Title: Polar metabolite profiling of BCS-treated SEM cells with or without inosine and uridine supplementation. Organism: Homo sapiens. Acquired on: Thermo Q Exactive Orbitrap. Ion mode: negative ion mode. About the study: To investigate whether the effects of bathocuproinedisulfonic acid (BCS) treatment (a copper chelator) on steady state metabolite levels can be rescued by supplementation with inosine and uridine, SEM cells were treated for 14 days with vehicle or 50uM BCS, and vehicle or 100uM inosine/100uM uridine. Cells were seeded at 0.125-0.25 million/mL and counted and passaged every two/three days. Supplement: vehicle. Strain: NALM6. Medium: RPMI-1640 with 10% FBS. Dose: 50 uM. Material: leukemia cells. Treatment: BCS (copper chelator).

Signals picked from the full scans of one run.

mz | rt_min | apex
181.993 | 2.35 | 4.1e5
153.032 | 2.35 | 3.0e5
88.988 | 2.35 | 2.8e5
305.976 | 2.35 | 2.8e5
105.020 | 2.35 | 1.8e5
83.025 | 2.35 | 1.8e5
202.109 | 2.37 | 3.8e5
153.024 | 2.37 | 3.2e5
835.536 | 2.37 | 2.5e5
828.577 | 2.37 | 1.8e5
213.079 | 2.37 | 1.6e5
121.042 | 2.39 | 9.7e5
705.996 | 2.39 | 6.0e5
207.013 | 2.39 | 3.3e5
191.021 | 2.39 | 2.7e5
192.013 | 2.40 | 1.7e6
277.029 | 2.40 | 1.6e6
279.992 | 2.40 | 1.1e6
165.068 | 2.40 | 1.1e6
237.052 | 2.40 | 1.1e6
206.005 | 2.40 | 8.3e5
127.986 | 2.40 | 4.9e5
560.993 | 2.40 | 4.4e5
197.013 | 2.40 | 4.0e5
133.042 | 2.40 | 1.8e5
78.224 | 2.40 | 1.8e5
210.024 | 2.40 | 1.5e5
126.997 | 2.42 | 7.2e5
625.978 | 2.42 | 3.7e5
536.095 | 2.42 | 3.7e5
176.036 | 2.42 | 3.6e5
127.005 | 2.42 | 1.8e5
169.088 | 2.42 | 1.3e5
125.989 | 2.44 | 1.6e6
141.984 | 2.44 | 9.0e5
149.037 | 2.44 | 5.6e5
503.980 | 2.44 | 5.3e5
518.051 | 2.44 | 4.2e5
200.130 | 2.44 | 3.7e5
260.530 | 2.44 | 3.4e5
